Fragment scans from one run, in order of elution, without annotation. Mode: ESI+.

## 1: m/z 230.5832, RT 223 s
77.043   6
95.054   11
105.039   100
106.042   10
119.008   2
145.024   2
149.067   52
150.070   8
160.999   11
163.035   6
179.010   27
181.047   3
197.022   45
198.025   4
215.033   75
216.037   6

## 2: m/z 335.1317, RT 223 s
105.039   92
106.042   7
145.024   8
149.067   21
160.999   9
163.036   21
179.010   22
181.047   16
197.022   39
207.064   15
215.033   62
225.076   10
230.082   100
249.056   6
267.067   35
268.071   5
285.079   55
286.083   6

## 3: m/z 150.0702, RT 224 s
77.043   23
95.054   33
96.057   2
105.040   100
106.044   8

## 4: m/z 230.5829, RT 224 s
77.043   9
95.054   10
105.039   100
106.042   9
117.007   3
119.008   2
145.024   3
149.067   47
150.070   6
160.999   12
163.035   6
179.010   26
180.013   2
181.046   4
197.022   55
198.025   4
215.033   82
216.036   8

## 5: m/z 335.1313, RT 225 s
105.038   100
106.042   8
145.024   7
149.067   30
150.070   9
160.998   8
163.036   21
179.010   22
181.047   19
197.021   39
207.065   13
215.032   69
225.075   9
230.081   89
249.055   7
267.067   33
285.078   49
286.081   6

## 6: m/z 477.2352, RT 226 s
130.072   11
151.046   9
183.100   22
184.084   54
188.080   11
211.085   17
223.086   22
229.108   100
230.110   13
233.089   19
237.101   25
261.140   11
265.152   24
267.169   24
279.151   49
280.154   14
297.163   53
298.164   13

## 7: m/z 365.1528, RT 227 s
105.039   51
107.088   17
133.107   17
149.067   21
161.103   18
177.098   14
179.010   15
197.022   27
215.031   65
251.138   28
267.069   19
285.078   22
301.111   17
307.163   14
347.199   22
349.215   100
363.197   41
365.155   97

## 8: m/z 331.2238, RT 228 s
105.039   34
106.042   3
149.066   100
150.071   14
197.021   2
215.033   4
230.082   3
255.124   3
267.067   2
285.079   3
329.209   4
331.224   37

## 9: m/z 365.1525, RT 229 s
105.037   15
135.084   8
149.101   9
153.098   8
163.084   8
167.073   9
197.025   10
215.032   12
233.126   11
249.157   10
251.137   100
265.155   11
267.068   8
285.080   8
293.148   13
349.214   44
363.197   14
365.153   56

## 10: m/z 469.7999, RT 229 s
89.064   56
102.073   14
105.039   15
133.093   35
144.086   14
149.068   16
177.121   35
215.033   15
233.089   55
251.094   12
261.121   100
262.126   12
263.140   29
267.065   13
277.105   18
449.269   11
467.280   98
468.284   33

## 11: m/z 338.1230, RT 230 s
105.039   38
135.089   9
137.068   10
149.068   22
160.997   19
163.034   11
179.009   42
181.043   10
197.020   72
215.032   100
216.033   14
221.087   38
267.064   20
285.078   33
319.202   12
335.196   12
336.200   27
338.124   21

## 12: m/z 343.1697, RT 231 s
95.054   3
99.049   5
105.038   100
106.043   9
123.085   5
137.065   5
149.065   3
149.103   3
163.082   84
164.086   6
165.098   3
179.011   4
181.057   4
197.021   5
209.080   3
215.031   11
247.092   3
285.077   5

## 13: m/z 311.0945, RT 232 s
92.054   22
108.049   39
109.052   2
110.065   3
125.064   3
127.056   4
141.059   4
154.068   10
155.075   8
156.018   40
156.084   100
157.022   3
157.086   6
173.066   8
218.032   7
230.090   4
245.114   11
311.095   17

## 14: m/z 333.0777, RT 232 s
105.038   28
149.066   100
150.069   13
179.011   3
197.021   4
209.080   3
215.032   9
285.079   3
333.076   4

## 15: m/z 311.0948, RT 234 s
92.054   23
108.049   40
109.053   3
110.065   4
125.064   3
127.055   4
141.059   4
149.066   3
154.068   12
155.075   8
156.019   39
156.084   100
157.087   6
173.066   9
218.032   7
230.090   5
245.114   12
311.095   15

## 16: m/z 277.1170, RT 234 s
93.075   6
105.039   13
107.055   9
109.070   5
133.107   9
135.085   5
149.065   8
149.101   7
157.108   6
162.099   6
169.107   5
197.106   6
209.082   5
211.084   21
215.029   12
225.101   11
237.102   14
277.117   100

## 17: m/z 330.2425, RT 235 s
105.038   30
107.091   2
109.106   10
125.065   3
127.118   4
149.066   100
149.140   3
150.070   7
167.152   3
215.033   3
227.129   2
241.106   5
255.124   5
330.244   4

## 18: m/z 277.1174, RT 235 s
95.055   6
105.040   10
107.051   5
109.074   5
133.105   5
149.104   6
162.100   7
163.037   6
163.122   5
167.088   5
177.119   6
179.011   6
191.077   6
209.080   4
211.082   10
215.034   8
257.081   4
277.118   100

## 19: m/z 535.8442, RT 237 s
87.049   23
89.064   68
117.098   11
124.086   16
131.078   10
133.093   100
144.084   35
149.066   17
166.097   18
177.121   61
215.028   11
221.148   14
233.089   11
323.162   13
337.121   17
347.185   11
533.308   12
534.339   11

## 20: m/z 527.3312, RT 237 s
87.048   9
89.065   79
124.088   8
133.092   100
149.066   8
155.108   9
177.119   29
181.058   24
233.090   14
249.165   8
285.083   8
305.153   9
317.147   9
319.168   12
321.187   11
524.221   10
525.244   8
525.329   15

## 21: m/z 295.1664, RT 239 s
105.039   26
123.087   13
145.108   10
149.103   13
151.117   10
153.098   10
161.003   14
179.010   35
197.022   51
215.033   88
241.082   8
259.095   14
276.208   49
277.113   8
277.211   9
277.240   8
293.184   9
295.166   100

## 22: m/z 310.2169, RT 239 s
81.075   12
85.032   56
92.052   15
105.040   13
105.075   7
107.093   10
108.050   29
121.109   7
125.065   10
125.101   11
144.110   10
155.075   9
156.018   30
156.084   100
157.089   8
197.023   8
245.116   15
310.217   12

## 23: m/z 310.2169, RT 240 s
81.074   9
85.033   54
92.055   20
99.048   9
105.039   11
105.075   12
107.091   11
108.049   28
123.087   7
125.102   7
144.109   9
155.076   7
156.019   31
156.084   100
173.066   8
243.103   13
245.116   9
261.114   17

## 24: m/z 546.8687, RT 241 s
89.064   3
133.090   2
233.090   15
234.093   3
261.114   2
335.203   3
337.121   100
338.125   13
339.127   3

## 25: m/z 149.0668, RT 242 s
77.043   23
95.054   37
103.060   4
105.040   100
106.045   7
149.067   15

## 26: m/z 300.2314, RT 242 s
69.073   4
85.033   100
86.034   3
99.048   3
105.040   5
111.123   9
121.106   3
123.049   7
125.065   3
139.118   15
144.109   11
149.067   5
171.074   8
197.023   4
203.105   3
215.034   3
241.156   16
300.231   17

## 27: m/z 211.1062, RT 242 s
77.043   6
95.054   11
105.039   100
106.043   8
149.067   52
150.070   3

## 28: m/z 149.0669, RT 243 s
77.043   20
78.046   3
95.054   35
105.040   100
106.041   12
149.068   11

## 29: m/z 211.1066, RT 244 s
77.042   5
95.054   10
105.039   100
105.074   2
106.043   6
149.067   52
150.069   5

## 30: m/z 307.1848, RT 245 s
79.059   10
85.033   14
91.060   16
95.091   9
105.039   9
105.076   11
107.055   81
121.070   12
131.056   100
132.060   10
133.071   20
135.087   11
147.089   19
147.122   13
159.087   21
173.104   28
187.120   18
292.244   29

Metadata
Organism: Homo sapiens
MS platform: maXis
Preparation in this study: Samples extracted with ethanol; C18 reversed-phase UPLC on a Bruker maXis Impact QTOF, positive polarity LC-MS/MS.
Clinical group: healthy late preterm infant
Material: feces
Method: C18 RP-UPLC maXis Impact positive mode
